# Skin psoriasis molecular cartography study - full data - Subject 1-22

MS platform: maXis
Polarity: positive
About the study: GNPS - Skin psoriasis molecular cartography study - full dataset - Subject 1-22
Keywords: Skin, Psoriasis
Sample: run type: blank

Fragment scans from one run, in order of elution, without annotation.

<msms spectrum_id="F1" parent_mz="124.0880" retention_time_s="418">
<mz>123.0634 123.0912 124.0351 124.0871</mz>
<i>2 3 13 100</i>
</msms>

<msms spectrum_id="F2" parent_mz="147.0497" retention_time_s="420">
<mz>104.0434 123.9640 129.0257 147.0508</mz>
<i>100 21 24 39</i>
</msms>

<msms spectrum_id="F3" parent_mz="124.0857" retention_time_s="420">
<mz>123.0924 124.0368 124.0865 124.5191</mz>
<i>12 7 100 1</i>
</msms>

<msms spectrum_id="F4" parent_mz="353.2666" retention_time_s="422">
<mz>101.0720 107.0848 117.0691 189.0956 197.0744 230.1339 233.1884 245.2381 253.1061 291.1965 296.1476 301.2565 313.2821 319.3062 325.1141 331.3038 338.3282 353.2704</mz>
<i>16 14 24 6 7 14 7 9 7 6 7 10 27 10 12 63 8 100</i>
</msms>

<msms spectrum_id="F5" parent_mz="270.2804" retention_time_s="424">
<mz>104.0085 111.1149 119.9735 141.1676 145.0745 152.0051 158.1603 166.1303 176.1346 184.0912 230.1437 234.0290 251.1224 270.2818</mz>
<i>19 19 5 15 16 9 14 9 13 11 33 17 14 100</i>
</msms>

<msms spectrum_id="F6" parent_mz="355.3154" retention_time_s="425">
<mz>99.0639 113.0581 113.0856 114.0822 115.0584 117.0761 132.0856 137.0563 150.0834 252.2658 263.2428 296.2765 313.2889 331.3043 332.3086 333.3029 349.3043 353.2852</mz>
<i>16 11 16 9 12 10 9 10 11 8 8 10 53 100 45 22 10 11</i>
</msms>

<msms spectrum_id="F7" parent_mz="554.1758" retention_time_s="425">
<mz>97.0698 109.0578 118.0841 167.0517 211.1326 223.0631 226.0475 285.0079 287.0048 289.1068 299.0648 300.0642 324.1424 356.0769 371.1009 372.0994 373.1004 377.2991</mz>
<i>43 30 32 41 44 86 38 36 48 27 100 28 36 32 58 62 29 26</i>
</msms>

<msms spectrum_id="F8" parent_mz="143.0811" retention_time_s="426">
<mz>100.0608 101.0722 121.9681 143.0787</mz>
<i>20 94 19 100</i>
</msms>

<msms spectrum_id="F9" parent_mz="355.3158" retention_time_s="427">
<mz>75.0261 93.0385 97.0456 117.0755 141.1616 147.0871 205.1214 275.2308 295.2803 313.2932 321.0820 331.3026 332.3078 339.1797 349.3122 353.1540 353.2629 353.3457</mz>
<i>16 17 13 13 14 14 14 13 16 27 16 100 38 13 27 18 18 15</i>
</msms>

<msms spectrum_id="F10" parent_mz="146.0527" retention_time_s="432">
<mz>103.9610 104.0460 105.0504 121.9657 123.9663 128.0707 130.0261 131.9594</mz>
<i>16 100 8 37 16 16 8 15</i>
</msms>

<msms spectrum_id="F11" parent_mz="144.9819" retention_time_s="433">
<mz>85.0402 104.0466 121.9662 127.0706 129.0291 144.9846</mz>
<i>6 41 33 4 9 100</i>
</msms>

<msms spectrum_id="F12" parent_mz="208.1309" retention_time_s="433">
<mz>84.0601 148.0846 150.0646 165.1161 166.0974 166.1201 168.0868</mz>
<i>42 44 78 86 100 34 33</i>
</msms>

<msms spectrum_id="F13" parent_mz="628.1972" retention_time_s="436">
<mz>101.0669 101.0948 118.0961 170.1230 223.0689 233.1704 234.1874 285.0105 286.0134 297.0839 299.0610 355.0678 360.0256 371.1010 372.1039 373.0932 445.1246 547.3470</mz>
<i>14 20 18 15 47 26 16 28 16 17 47 41 22 100 55 36 52 14</i>
</msms>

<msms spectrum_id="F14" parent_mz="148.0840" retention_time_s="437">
<mz>104.0491 123.9645 130.0270 148.0874</mz>
<i>13 61 15 100</i>
</msms>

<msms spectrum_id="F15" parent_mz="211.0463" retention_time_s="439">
<mz>152.0094 168.0784 176.0973 211.0426</mz>
<i>43 100 12 10</i>
</msms>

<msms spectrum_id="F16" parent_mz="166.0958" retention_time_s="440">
<mz>85.0389 124.0878 166.0983</mz>
<i>12 32 100</i>
</msms>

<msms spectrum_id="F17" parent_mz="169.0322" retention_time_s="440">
<mz>150.0677 151.0145 152.0043 169.0309</mz>
<i>28 16 30 100</i>
</msms>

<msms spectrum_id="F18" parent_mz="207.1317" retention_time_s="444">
<mz>148.0964 165.1118 166.0976 166.1180</mz>
<i>12 100 26 16</i>
</msms>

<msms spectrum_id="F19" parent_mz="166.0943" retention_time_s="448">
<mz>85.0393 124.0851 166.0970</mz>
<i>3 13 100</i>
</msms>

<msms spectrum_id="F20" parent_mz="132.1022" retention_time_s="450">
<mz>86.0954 132.1006</mz>
<i>21 100</i>
</msms>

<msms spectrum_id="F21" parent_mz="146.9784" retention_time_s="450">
<mz>103.0528 104.0457 105.9508 123.9628 124.9604 130.0240 146.9819</mz>
<i>12 100 7 52 9 13 84</i>
</msms>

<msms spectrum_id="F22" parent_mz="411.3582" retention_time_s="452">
<mz>116.0818 161.0917 163.1115 236.8782 245.0761 272.1225 283.3261 295.0659 305.1476 307.1213 324.9216 338.2057 353.2701 371.1453 393.3984 411.3616</mz>
<i>12 12 17 7 10 9 4 14 10 10 15 8 9 7 9 100</i>
</msms>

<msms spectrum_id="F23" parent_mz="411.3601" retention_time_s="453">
<mz>158.1117 163.1107 190.9012 223.0931 241.9913 316.1970 369.3712 409.2461 411.3638</mz>
<i>3 6 7 4 2 2 5 13 100</i>
</msms>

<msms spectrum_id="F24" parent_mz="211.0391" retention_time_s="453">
<mz>152.0111 168.0766 171.0904 193.1197 211.0417</mz>
<i>30 100 17 11 29</i>
</msms>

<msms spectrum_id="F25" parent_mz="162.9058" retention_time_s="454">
<mz>161.0825 162.9060</mz>
<i>70 100</i>
</msms>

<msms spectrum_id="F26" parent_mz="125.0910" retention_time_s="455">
<mz>109.0285</mz>
<i>100</i>
</msms>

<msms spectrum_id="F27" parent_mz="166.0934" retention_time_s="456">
<mz>124.0871 125.0721 125.0915 148.0868 150.0198 151.0064 166.0962</mz>
<i>17 4 3 6 4 2 100</i>
</msms>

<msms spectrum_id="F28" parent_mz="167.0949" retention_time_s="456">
<mz>120.0782 124.0866 125.0849 126.0811 127.0834 149.0740 151.0084 167.0965</mz>
<i>15 100 42 12 12 11 19 83</i>
</msms>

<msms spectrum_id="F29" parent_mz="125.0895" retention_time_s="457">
<mz>85.0368</mz>
<i>100</i>
</msms>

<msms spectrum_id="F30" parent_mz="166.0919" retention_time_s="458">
<mz>83.0178 85.0406 124.0887 125.0452 126.0676</mz>
<i>20 13 100 5 14</i>
</msms>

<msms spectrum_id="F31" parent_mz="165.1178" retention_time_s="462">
<mz>84.0529 96.9210 123.0876 124.0880 124.1135 125.0686 149.0667</mz>
<i>16 15 16 100 19 18 11</i>
</msms>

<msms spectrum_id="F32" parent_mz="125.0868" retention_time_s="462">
<mz>107.0557 125.0855</mz>
<i>6 100</i>
</msms>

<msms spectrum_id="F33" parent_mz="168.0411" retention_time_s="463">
<mz>124.0927 125.0932 133.0636 151.0198 151.0729 168.0379</mz>
<i>15 14 25 20 16 100</i>
</msms>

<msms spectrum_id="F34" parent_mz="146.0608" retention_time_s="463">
<mz>103.0521 103.9555 104.0433 121.9650 122.9644 123.9636 130.0259 131.9588</mz>
<i>17 11 68 100 11 63 23 7</i>
</msms>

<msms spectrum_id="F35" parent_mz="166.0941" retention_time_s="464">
<mz>109.0002 120.0768 124.0871 125.0830 148.0889 150.0672 166.0973</mz>
<i>4 3 24 3 8 4 100</i>
</msms>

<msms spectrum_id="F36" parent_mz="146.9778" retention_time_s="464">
<mz>104.0470 105.9548 123.9661 130.0203 131.0278 133.9615 146.9814</mz>
<i>52 19 100 19 17 23 63</i>
</msms>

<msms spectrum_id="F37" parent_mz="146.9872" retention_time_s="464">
<mz>104.0466 104.0735 105.0471 122.9681 123.9645 124.0694 124.9609 130.0240 133.9682</mz>
<i>100 5 15 13 99 11 14 33 21</i>
</msms>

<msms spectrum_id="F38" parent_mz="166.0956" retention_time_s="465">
<mz>124.0832 125.0687 125.0867 166.0965</mz>
<i>20 2 3 100</i>
</msms>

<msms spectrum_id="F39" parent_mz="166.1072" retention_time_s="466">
<mz>107.0724 124.0874 125.0884 148.0852 149.0647</mz>
<i>12 100 17 7 7</i>
</msms>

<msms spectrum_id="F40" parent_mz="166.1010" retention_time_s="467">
<mz>83.0602 107.0516 124.0874 124.9471 125.0782 151.0097 166.0982</mz>
<i>2 2 21 1 2 2 100</i>
</msms>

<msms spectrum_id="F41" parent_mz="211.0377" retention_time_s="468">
<mz>151.0610 152.0044 152.1211 168.0793 193.0892 195.0096 211.0399</mz>
<i>15 21 5 100 22 19 21</i>
</msms>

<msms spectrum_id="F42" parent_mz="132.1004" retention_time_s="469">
<mz>121.9642 132.0999</mz>
<i>16 100</i>
</msms>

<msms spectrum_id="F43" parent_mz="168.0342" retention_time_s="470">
<mz>83.0209 125.0884 151.0111 152.0069</mz>
<i>84 77 66 100</i>
</msms>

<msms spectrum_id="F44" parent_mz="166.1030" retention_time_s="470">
<mz>124.0877 125.0675</mz>
<i>100 24</i>
</msms>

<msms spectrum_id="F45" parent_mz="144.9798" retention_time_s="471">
<mz>85.0380 103.9551 104.0489 121.9662 131.9584 144.9822</mz>
<i>9 9 18 78 6 100</i>
</msms>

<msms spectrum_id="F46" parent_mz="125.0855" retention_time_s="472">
<mz>123.9657 124.0872 125.0847</mz>
<i>1 100 23</i>
</msms>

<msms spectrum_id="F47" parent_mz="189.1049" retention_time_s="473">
<mz>105.0009 107.0857 146.0542 147.0123 147.0523 172.0300</mz>
<i>28 9 43 34 100 36</i>
</msms>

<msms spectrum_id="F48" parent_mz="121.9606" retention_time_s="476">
<mz>121.9680 122.0937</mz>
<i>100 42</i>
</msms>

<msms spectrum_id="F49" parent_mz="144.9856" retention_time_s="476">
<mz>85.0407 101.0731 103.0524 104.0448 121.9663 131.9613</mz>
<i>14 9 10 32 100 18</i>
</msms>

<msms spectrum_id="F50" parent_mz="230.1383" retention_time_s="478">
<mz>148.0901 164.9223 177.9672 190.8930 190.9053 215.0445 230.1417</mz>
<i>17 13 16 10 15 13 100</i>
</msms>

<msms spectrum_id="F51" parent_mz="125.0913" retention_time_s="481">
<mz>124.0377 124.0855 125.0862 125.1196 125.1461</mz>
<i>1 100 30 1 1</i>
</msms>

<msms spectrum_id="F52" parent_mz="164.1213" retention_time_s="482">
<mz>103.0513 124.0857 146.0500 164.1190</mz>
<i>55 100 38 66</i>
</msms>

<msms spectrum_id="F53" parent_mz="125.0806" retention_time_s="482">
<mz>83.0632</mz>
<i>100</i>
</msms>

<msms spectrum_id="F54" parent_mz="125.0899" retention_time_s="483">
<mz>83.0583 85.0373 125.0884</mz>
<i>7 8 100</i>
</msms>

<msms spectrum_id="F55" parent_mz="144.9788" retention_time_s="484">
<mz>103.9560 104.0452 117.9667 121.9665 129.0299 131.9612 144.9809</mz>
<i>10 25 6 100 7 7 92</i>
</msms>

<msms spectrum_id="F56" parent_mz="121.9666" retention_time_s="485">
<mz>80.0138 121.9668</mz>
<i>15 100</i>
</msms>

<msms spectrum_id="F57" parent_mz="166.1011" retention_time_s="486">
<mz>124.0851 125.0709 125.0898 148.0853 151.0095 166.0972</mz>
<i>11 9 4 3 4 100</i>
</msms>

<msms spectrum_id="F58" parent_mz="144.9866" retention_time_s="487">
<mz>103.9595 104.0452 121.9648</mz>
<i>11 20 100</i>
</msms>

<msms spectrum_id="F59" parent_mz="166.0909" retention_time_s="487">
<mz>80.9465 106.0368 107.0420 120.0803 124.0883 148.0861 149.0680</mz>
<i>19 19 5 16 100 16 11</i>
</msms>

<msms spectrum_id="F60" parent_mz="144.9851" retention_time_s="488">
<mz>103.0488 104.0433 121.9651 123.9647 131.9719</mz>
<i>8 17 100 5 5</i>
</msms>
